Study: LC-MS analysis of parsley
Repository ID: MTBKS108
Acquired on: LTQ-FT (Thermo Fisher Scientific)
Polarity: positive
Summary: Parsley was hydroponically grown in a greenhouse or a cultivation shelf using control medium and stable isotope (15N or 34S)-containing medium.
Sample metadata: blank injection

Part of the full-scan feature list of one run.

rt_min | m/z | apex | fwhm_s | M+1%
84.79 | 691.0837 | 1.4e4 | 17 | -
84.79 | 1105.7131 | 7.8e3 | 15 | -
84.79 | 1382.1223 | 7.5e3 | 13 | -
84.79 | 368.5844 | 5.9e3 | 26 | -
84.79 | 425.2875 | 5.6e3 | 28 | -
84.79 | 1348.9176 | 5.2e3 | 30 | -
84.79 | 297.2422 | 4.1e3 | 73 | -
84.82 | 502.6109 | 1.1e4 | 17 | -
84.82 | 789.8086 | 9.4e3 | 28 | -
84.82 | 921.4358 | 5.9e3 | 17 | -
84.82 | 345.2816 | 4.0e3 | 26 | -
84.86 | 394.9107 | 7.8e3 | 30 | -
84.86 | 460.7273 | 6.3e3 | 32 | -
84.93 | 614.3112 | 1.5e4 | 9 | -
84.93 | 502.6247 | 9.1e3 | 19 | -
84.93 | 460.7410 | 4.7e3 | 22 | -
84.96 | 198.1852 | 5.4e3 | 90 | -
85.00 | 643.5866 | 4.3e3 | 39 | -
85.04 | 1105.7244 | 6.9e3 | 17 | -
85.04 | 342.2538 | 4.6e3 | 30 | -
85.07 | 253.0858 | 1.0e4 | 26 | -
85.07 | 614.3303 | 8.1e3 | 13 | -
85.07 | 345.2818 | 6.1e3 | 34 | -
85.14 | 1382.1365 | 8.5e3 | 17 | -
85.14 | 460.7274 | 6.7e3 | 15 | -
85.14 | 425.2890 | 6.1e3 | 51 | -
85.22 | 614.2756 | 1.3e4 | 9 | -
85.22 | 614.2861 | 9.6e3 | 15 | -
85.22 | 552.8598 | 8.0e3 | 15 | -
85.25 | 253.0859 | 1.2e4 | 32 | -
85.25 | 691.0762 | 1.0e4 | 21 | -
85.25 | 789.7973 | 6.6e3 | 15 | -
85.25 | 502.6016 | 6.5e3 | 24 | -
85.29 | 323.2399 | 5.7e3 | 49 | -
85.36 | 502.6307 | 8.6e3 | 19 | -
85.36 | 1105.7462 | 7.2e3 | 28 | -
85.36 | 394.9250 | 6.6e3 | 17 | -
85.36 | 342.2535 | 4.9e3 | 9 | -
85.36 | 425.3030 | 4.9e3 | 45 | -
85.39 | 394.9104 | 6.3e3 | 59 | -
85.39 | 460.7262 | 4.4e3 | 19 | -
85.43 | 368.5920 | 5.5e3 | 54 | -
85.43 | 460.7389 | 5.1e3 | 44 | -
85.50 | 1105.7292 | 7.1e3 | 21 | -
85.54 | 552.8623 | 6.6e3 | 6 | -
85.54 | 519.5870 | 4.9e3 | 15 | -
85.54 | 342.2533 | 4.4e3 | 30 | -
85.57 | 502.6154 | 1.2e4 | 19 | -
85.57 | 789.8214 | 9.4e3 | 28 | -
85.57 | 460.7314 | 6.3e3 | 15 | -
85.61 | 614.3393 | 5.6e3 | 15 | -
85.61 | 552.9097 | 5.2e3 | 11 | -
85.64 | 343.2661 | 6.2e3 | 47 | -
85.64 | 1348.9182 | 6.0e3 | 30 | -
85.64 | 359.2610 | 5.1e3 | 30 | -
85.68 | 691.1177 | 1.5e4 | 19 | -
85.68 | 345.2818 | 5.4e3 | 17 | -
85.68 | 1122.0402 | 3.9e3 | 21 | -
85.72 | 614.3177 | 1.4e4 | 11 | -
85.72 | 502.6245 | 9.0e3 | 30 | -
85.75 | 425.3083 | 4.8e3 | 19 | -
85.75 | 368.5948 | 4.6e3 | 65 | -
85.79 | 253.0856 | 1.1e4 | 11 | -
85.79 | 394.2561 | 4.0e3 | 67 | -
85.82 | 552.9147 | 1.6e4 | 9 | -
85.82 | 691.1411 | 1.5e4 | 16 | -
85.82 | 502.6508 | 9.5e3 | 9 | -
85.82 | 614.3413 | 8.3e3 | 39 | -
85.82 | 394.9408 | 7.3e3 | 7 | -
85.86 | 502.6333 | 1.1e4 | 17 | -
85.86 | 921.4658 | 6.2e3 | 24 | -
85.86 | 425.3026 | 5.0e3 | 26 | -
85.89 | 343.2662 | 5.7e3 | 22 | -
85.89 | 691.0784 | 4.8e3 | 16 | -
85.93 | 345.2817 | 4.8e3 | 37 | -
86.00 | 614.3073 | 1.6e4 | 22 | -
86.00 | 552.8736 | 1.4e4 | 14 | -
86.00 | 502.6143 | 9.1e3 | 9 | -
86.09 | 502.6302 | 9.5e3 | 16 | -
86.09 | 1382.1850 | 8.3e3 | 46 | -
86.09 | 921.4788 | 6.3e3 | 52 | -
86.09 | 198.1849 | 4.4e3 | 36 | -
86.12 | 324.2069 | 9.7e3 | 48 | -
86.12 | 328.2745 | 9.4e3 | 63 | -
86.12 | 789.8251 | 7.7e3 | 26 | -
86.12 | 343.2662 | 6.2e3 | 9 | -
86.12 | 325.2557 | 4.6e3 | 48 | -
86.16 | 471.2453 | 4.6e3 | 31 | -
86.19 | 323.2398 | 4.8e3 | 29 | -
86.23 | 502.6370 | 1.1e4 | 17 | -
86.23 | 394.9324 | 6.7e3 | 26 | -
86.23 | 460.7531 | 5.8e3 | 26 | -
86.23 | 368.6040 | 5.5e3 | 37 | -
86.23 | 425.3104 | 5.2e3 | 22 | -
86.26 | 253.0858 | 1.1e4 | 31 | -
86.26 | 1105.7629 | 7.4e3 | 46 | -
86.26 | 749.4234 | 4.1e3 | 56 | -
86.30 | 552.8932 | 1.6e4 | 29 | -
86.30 | 691.1169 | 1.5e4 | 29 | -
86.30 | 789.8404 | 9.4e3 | 50 | -
86.33 | 394.9273 | 6.6e3 | 22 | -
86.37 | 471.2459 | 5.5e3 | 13 | -
86.41 | 454.4617 | 1.1e4 | 19 | -
86.41 | 614.3497 | 4.8e3 | 24 | -
86.41 | 297.2423 | 4.0e3 | 87 | -
86.44 | 253.0858 | 1.0e4 | 13 | -
86.44 | 789.8284 | 8.4e3 | 49 | -
86.44 | 1105.7441 | 7.3e3 | 15 | -
86.44 | 368.5966 | 6.5e3 | 56 | -
86.44 | 394.9218 | 6.3e3 | 17 | -
86.48 | 1382.1594 | 7.8e3 | 17 | -
86.48 | 425.3014 | 6.3e3 | 62 | -
86.51 | 552.8749 | 1.4e4 | 21 | -
86.51 | 691.0845 | 1.2e4 | 19 | -
86.51 | 552.8607 | 9.1e3 | 11 | -
86.51 | 502.6110 | 7.8e3 | 13 | -
86.51 | 345.2818 | 5.7e3 | 17 | -
86.51 | 394.9092 | 5.1e3 | 17 | -
86.51 | 323.2398 | 4.2e3 | 24 | -
86.51 | 342.2536 | 4.0e3 | 21 | -
86.51 | 460.7245 | 4.0e3 | 17 | -
86.55 | 691.0922 | 1.4e4 | 13 | -
86.55 | 502.6166 | 9.8e3 | 24 | -
86.55 | 614.2929 | 5.6e3 | 21 | -
86.55 | 460.7323 | 5.1e3 | 15 | -
86.58 | 343.2661 | 6.9e3 | 17 | 23
86.58 | 359.2610 | 4.4e3 | 54 | -
86.69 | 552.9010 | 1.6e4 | 9 | -
86.69 | 789.8539 | 9.4e3 | 11 | -
86.69 | 614.3431 | 7.5e3 | 17 | -
86.69 | 198.1852 | 6.6e3 | 45 | -
86.69 | 394.9327 | 5.7e3 | 9 | -
86.69 | 691.1375 | 4.6e3 | 26 | -
86.76 | 324.2069 | 9.1e3 | 26 | -
86.76 | 425.3048 | 5.1e3 | 36 | -
86.80 | 359.2611 | 4.9e3 | 19 | -
86.83 | 1382.1802 | 8.0e3 | 21 | -
86.83 | 394.9275 | 6.9e3 | 21 | -
86.83 | 460.7433 | 6.1e3 | 34 | -
86.83 | 368.5982 | 6.1e3 | 30 | -
86.83 | 343.2662 | 5.6e3 | 15 | -
86.83 | 345.2818 | 4.8e3 | 13 | -
86.87 | 1382.1562 | 7.4e3 | 17 | -
86.87 | 368.5924 | 5.1e3 | 51 | -
86.87 | 323.2399 | 4.2e3 | 17 | -
86.91 | 666.6030 | 4.8e3 | 49 | -
86.94 | 789.8416 | 8.8e3 | 28 | -
86.94 | 1105.7604 | 7.4e3 | 30 | -
86.98 | 1105.7363 | 7.1e3 | 36 | -
87.01 | 593.3297 | 6.4e3 | 24 | -
87.01 | 345.2817 | 5.0e3 | 15 | -
87.01 | 354.9318 | 3.9e3 | 8 | -
87.05 | 328.2746 | 9.8e3 | 39 | -
87.08 | 253.0859 | 1.0e4 | 43 | -
87.08 | 502.6074 | 8.2e3 | 6 | -
87.08 | 588.3742 | 7.3e3 | 28 | 39
87.08 | 789.7880 | 5.2e3 | 8 | -
87.12 | 502.6160 | 9.7e3 | 19 | -
87.12 | 394.9118 | 7.3e3 | 28 | -
87.12 | 1105.7185 | 6.7e3 | 24 | -
87.12 | 1348.9188 | 6.4e3 | 32 | -
87.12 | 425.2924 | 5.5e3 | 60 | -
87.12 | 368.5847 | 5.4e3 | 28 | -
87.15 | 502.5997 | 1.1e4 | 11 | -
87.15 | 394.9024 | 8.5e3 | 9 | -
87.15 | 368.5769 | 6.0e3 | 9 | -
87.15 | 928.6196 | 3.9e3 | 21 | -
87.19 | 691.0879 | 1.3e4 | 26 | -
87.19 | 789.8102 | 8.6e3 | 28 | -
87.19 | 1382.1299 | 7.3e3 | 21 | -
87.19 | 836.6969 | 5.1e3 | 34 | -
87.19 | 198.1852 | 4.8e3 | 28 | -
87.23 | 552.8746 | 1.5e4 | 26 | -
87.26 | 512.2728 | 1.2e4 | 11 | -
87.26 | 471.2461 | 7.4e3 | 11 | -
87.26 | 271.1876 | 4.2e3 | 24 | -
87.30 | 502.6305 | 8.9e3 | 13 | -
87.30 | 324.2069 | 8.6e3 | 34 | -
87.30 | 921.4652 | 6.5e3 | 24 | -
87.30 | 460.7308 | 5.7e3 | 24 | -
87.30 | 394.9216 | 5.4e3 | 17 | -
87.30 | 520.3388 | 5.0e3 | 134 | -
87.30 | 345.2817 | 4.9e3 | 13 | -
87.30 | 425.3010 | 4.6e3 | 13 | -
87.30 | 368.5932 | 4.2e3 | 19 | -
87.33 | 921.4428 | 6.0e3 | 24 | -
87.37 | 343.2662 | 6.7e3 | 37 | -
87.37 | 552.9069 | 4.9e3 | 15 | -
87.40 | 552.8836 | 1.6e4 | 19 | -
87.40 | 706.3282 | 6.5e3 | 17 | 50
87.44 | 614.2924 | 7.7e3 | 8 | -
87.44 | 368.5983 | 5.6e3 | 19 | -
87.47 | 324.2069 | 9.1e3 | 22 | -
87.47 | 884.5937 | 4.4e3 | 24 | 81
87.51 | 1105.7630 | 7.2e3 | 19 | -
87.51 | 198.1850 | 3.9e3 | 22 | -
87.55 | 394.9320 | 7.6e3 | 17 | -
87.58 | 502.6396 | 1.1e4 | 20 | -
87.58 | 789.8510 | 9.5e3 | 15 | -
87.58 | 1382.2027 | 7.7e3 | 17 | -
87.58 | 425.3103 | 6.1e3 | 13 | -
87.58 | 368.6028 | 5.7e3 | 62 | -
87.62 | 691.1250 | 1.5e4 | 24 | -
87.62 | 253.0857 | 1.0e4 | 15 | -
87.62 | 502.6489 | 4.4e3 | 13 | -
87.66 | 614.3596 | 1.4e4 | 11 | -
87.66 | 614.3496 | 1.2e4 | 11 | -
87.66 | 552.9195 | 1.1e4 | 9 | -
87.66 | 552.9279 | 1.1e4 | 9 | -
87.66 | 691.1405 | 9.5e3 | 15 | -
87.66 | 502.6622 | 8.6e3 | 7 | -
87.66 | 1382.2540 | 8.5e3 | 13 | -
87.66 | 502.6548 | 8.3e3 | 17 | -
87.66 | 394.9474 | 6.8e3 | 11 | -
87.66 | 614.3774 | 5.8e3 | 15 | -
87.66 | 413.2328 | 4.1e3 | 30 | -
87.69 | 552.9066 | 1.6e4 | 13 | -
87.69 | 425.3169 | 6.1e3 | 9 | -
87.69 | 325.2554 | 4.4e3 | 30 | -
87.69 | 343.2660 | 4.3e3 | 13 | -
87.73 | 691.0899 | 5.2e3 | 11 | -
87.73 | 345.2818 | 5.0e3 | 24 | -
87.76 | 460.7438 | 6.1e3 | 15 | -
87.80 | 502.6265 | 1.3e4 | 17 | -
87.80 | 789.8317 | 9.6e3 | 19 | -
87.80 | 394.9236 | 8.3e3 | 51 | -
87.80 | 425.3032 | 7.1e3 | 11 | -
87.80 | 368.5973 | 6.4e3 | 9 | -
87.80 | 921.4637 | 6.1e3 | 17 | -
87.84 | 253.0858 | 1.1e4 | 17 | -
87.84 | 840.5678 | 1.1e4 | 21 | 36
87.84 | 445.3134 | 8.7e3 | 32 | -
87.84 | 368.5901 | 5.7e3 | 28 | -
87.87 | 789.8501 | 9.0e3 | 11 | -
87.87 | 345.2818 | 5.9e3 | 15 | -
87.98 | 324.2070 | 8.7e3 | 17 | -
87.98 | 343.2661 | 7.5e3 | 19 | -
87.98 | 1105.7392 | 7.3e3 | 21 | -
87.98 | 323.2400 | 4.7e3 | 64 | -
87.98 | 329.2868 | 4.2e3 | 43 | -
88.01 | 198.1851 | 4.8e3 | 56 | -
88.05 | 552.8734 | 1.4e4 | 11 | -
88.05 | 552.8632 | 7.0e3 | 19 | -
88.05 | 394.9092 | 4.6e3 | 17 | -
88.05 | 425.2917 | 4.6e3 | 13 | -
88.08 | 512.2726 | 1.1e4 | 15 | 24
88.08 | 614.2932 | 8.8e3 | 9 | -
88.08 | 691.0801 | 7.5e3 | 13 | -
88.08 | 502.6088 | 6.6e3 | 17 | -
88.08 | 471.2459 | 4.8e3 | 21 | -
88.08 | 460.7271 | 4.0e3 | 28 | -
88.08 | 325.2554 | 3.9e3 | 45 | -
88.12 | 342.2536 | 3.9e3 | 11 | -
88.15 | 796.5417 | 1.1e4 | 19 | 50
88.15 | 425.2979 | 5.0e3 | 21 | -
88.15 | 611.6048 | 4.2e3 | 448 | -
88.19 | 614.2830 | 1.4e4 | 13 | -
88.19 | 552.8561 | 1.2e4 | 6 | -
88.19 | 691.0656 | 1.1e4 | 6 | -
88.23 | 324.2070 | 7.8e3 | 15 | -
88.26 | 253.0859 | 1.1e4 | 26 | 23
88.26 | 1105.7552 | 7.1e3 | 30 | -
88.30 | 691.1206 | 1.5e4 | 19 | -
88.30 | 502.6390 | 1.2e4 | 13 | -
88.30 | 789.8470 | 9.0e3 | 8 | -
88.30 | 394.9341 | 7.1e3 | 8 | -
88.30 | 460.7545 | 6.0e3 | 45 | -
88.30 | 368.6052 | 6.0e3 | 36 | -
88.33 | 381.2430 | 1.1e4 | 164 | -
88.40 | 552.8809 | 1.2e4 | 15 | -
88.40 | 502.6141 | 6.8e3 | 13 | -
88.40 | 394.9153 | 4.9e3 | 13 | -
88.44 | 343.2661 | 7.0e3 | 30 | -
88.44 | 753.5188 | 6.4e3 | 17 | -
88.44 | 855.6392 | 5.5e3 | 32 | -
88.47 | 345.2818 | 5.9e3 | 34 | -
88.47 | 670.7091 | 3.9e3 | 187 | -
88.51 | 502.6303 | 1.2e4 | 55 | -
88.51 | 460.7459 | 7.0e3 | 42 | -
88.51 | 271.1878 | 4.7e3 | 19 | -
88.55 | 752.5156 | 1.5e4 | 23 | -
88.55 | 324.2070 | 8.3e3 | 19 | -
88.58 | 854.6357 | 1.0e4 | 28 | -
88.58 | 368.6121 | 6.4e3 | 15 | -
88.58 | 425.3207 | 5.0e3 | 19 | -
88.58 | 327.0777 | 4.2e3 | 13 | -
88.62 | 502.6429 | 1.1e4 | 19 | -
88.62 | 1105.7801 | 8.0e3 | 19 | -
88.62 | 394.9366 | 7.3e3 | 17 | -
88.62 | 921.4963 | 5.7e3 | 23 | -
88.65 | 789.8487 | 9.2e3 | 15 | -
88.65 | 425.3131 | 5.7e3 | 17 | -
88.65 | 1122.1674 | 4.4e3 | 34 | -
88.65 | 297.2422 | 3.9e3 | 34 | -
88.72 | 552.9213 | 7.5e3 | 19 | -
88.72 | 614.3580 | 7.0e3 | 19 | -
88.72 | 198.1852 | 5.4e3 | 53 | -
88.75 | 640.5584 | 4.1e3 | 42 | -
88.75 | 980.5953 | 4.1e3 | 21 | -
88.79 | 345.2818 | 5.2e3 | 36 | -
88.83 | 323.2401 | 4.7e3 | 21 | -
88.86 | 708.4890 | 1.5e4 | 19 | 35
88.86 | 691.1200 | 1.1e4 | 11 | -
88.86 | 713.4442 | 5.5e3 | 19 | -
88.90 | 502.6241 | 1.1e4 | 28 | -
88.90 | 394.9216 | 7.2e3 | 28 | -
88.90 | 425.2982 | 6.3e3 | 15 | -
88.93 | 328.2746 | 9.4e3 | 111 | -
88.97 | 359.2609 | 5.3e3 | 56 | -
88.97 | 297.2423 | 4.1e3 | 34 | -
89.01 | 614.2992 | 1.1e4 | 15 | -
89.01 | 936.5679 | 8.5e3 | 32 | 61
89.01 | 1348.9187 | 6.5e3 | 42 | -
89.01 | 1098.4087 | 5.1e3 | 19 | -
89.01 | 358.3677 | 3.9e3 | 30 | -
89.04 | 253.0859 | 1.0e4 | 51 | -
89.04 | 552.8639 | 5.6e3 | 23 | -
89.04 | 279.2318 | 5.5e3 | 36 | -
89.04 | 325.2555 | 4.7e3 | 64 | -
89.04 | 267.1718 | 4.4e3 | 17 | -
89.11 | 343.2662 | 6.7e3 | 26 | -
89.15 | 368.6024 | 4.8e3 | 13 | -
89.18 | 324.2069 | 1.1e4 | 45 | -
89.18 | 789.8394 | 9.4e3 | 13 | -
89.18 | 1105.7570 | 7.7e3 | 13 | -
89.18 | 921.4727 | 6.2e3 | 13 | -
89.18 | 279.2318 | 3.9e3 | 19 | -
89.22 | 664.4629 | 1.6e4 | 19 | 48
89.22 | 504.3234 | 5.3e3 | 49 | -
89.25 | 502.6160 | 1.2e4 | 34 | -
89.25 | 253.0857 | 1.1e4 | 19 | -
89.25 | 789.8157 | 1.0e4 | 28 | -
89.25 | 394.9150 | 8.0e3 | 30 | -
89.25 | 669.4187 | 6.9e3 | 21 | 38
89.25 | 425.2933 | 5.9e3 | 30 | -
89.25 | 1122.1212 | 4.0e3 | 15 | -
89.29 | 282.2788 | 1.1e4 | 11 | -
89.29 | 691.0739 | 4.6e3 | 30 | -
89.32 | 892.5401 | 7.4e3 | 24 | 69
89.32 | 368.5939 | 6.5e3 | 19 | -
89.36 | 1382.1525 | 8.6e3 | 21 | -
89.36 | 394.9246 | 8.1e3 | 34 | -
89.36 | 921.4500 | 7.3e3 | 36 | -
89.36 | 425.2991 | 6.8e3 | 28 | -
89.36 | 460.7401 | 6.4e3 | 26 | -
89.36 | 198.1852 | 5.9e3 | 24 | -
89.36 | 1054.3824 | 4.6e3 | 19 | -
89.43 | 892.5424 | 7.0e3 | 17 | 73
89.43 | 300.2889 | 4.5e3 | 21 | -
89.43 | 359.2609 | 4.3e3 | 53 | -
89.47 | 502.6330 | 9.2e3 | 44 | -
89.47 | 345.2818 | 6.1e3 | 40 | -
89.47 | 621.4401 | 5.9e3 | 19 | -
89.47 | 504.3239 | 4.4e3 | 36 | -
89.54 | 328.2746 | 1.1e4 | 49 | 20
89.57 | 253.0858 | 1.1e4 | 34 | -
89.57 | 324.2069 | 9.0e3 | 19 | -
89.57 | 625.3919 | 6.7e3 | 15 | -
89.61 | 691.1106 | 1.6e4 | 36 | -
89.61 | 343.2661 | 7.3e3 | 19 | -
89.61 | 921.4656 | 6.8e3 | 36 | -
89.61 | 425.3047 | 6.8e3 | 19 | -
89.61 | 1010.3559 | 5.8e3 | 23 | -
89.61 | 745.5405 | 4.5e3 | 339 | -
89.64 | 368.5957 | 6.4e3 | 46 | -
89.64 | 487.2970 | 5.2e3 | 38 | -
89.68 | 198.1852 | 5.5e3 | 61 | -
89.68 | 323.2398 | 4.2e3 | 12 | -
89.68 | 749.4234 | 4.1e3 | 219 | -
89.68 | 448.2601 | 4.0e3 | 180 | -
89.74 | 552.8983 | 1.6e4 | 36 | -
89.74 | 789.8494 | 9.4e3 | 21 | -
89.74 | 394.9318 | 7.0e3 | 34 | -
89.74 | 425.3096 | 6.0e3 | 31 | -
89.74 | 368.6024 | 6.0e3 | 34 | -
89.74 | 325.2555 | 4.9e3 | 23 | -
89.74 | 848.5162 | 4.6e3 | 27 | -
89.74 | 1122.1334 | 3.9e3 | 32 | -
89.78 | 1382.1796 | 9.1e3 | 29 | -
89.78 | 324.2069 | 8.4e3 | 25 | 29
89.78 | 300.2896 | 6.0e3 | 19 | -
89.78 | 641.5714 | 4.0e3 | 25 | -
89.81 | 614.3403 | 1.3e4 | 19 | -
89.81 | 691.1313 | 1.1e4 | 15 | -
89.81 | 789.8614 | 6.3e3 | 15 | -
89.81 | 322.2715 | 6.1e3 | 40 | -
89.85 | 552.9044 | 1.3e4 | 17 | -
89.85 | 502.6426 | 7.9e3 | 19 | -
89.92 | 576.4105 | 9.1e3 | 21 | -
89.92 | 300.2895 | 6.8e3 | 13 | -
89.92 | 640.5597 | 6.3e3 | 78 | -
89.92 | 966.3299 | 5.3e3 | 21 | -
89.96 | 614.2990 | 1.4e4 | 13 | -
89.96 | 394.9100 | 6.3e3 | 32 | -
89.96 | 581.3664 | 5.5e3 | 19 | -
90.03 | 691.0998 | 1.6e4 | 30 | -
90.03 | 552.8841 | 1.5e4 | 17 | -
90.03 | 502.6241 | 1.1e4 | 36 | -
90.03 | 460.7429 | 5.7e3 | 44 | -
90.03 | 323.2396 | 4.8e3 | 32 | -
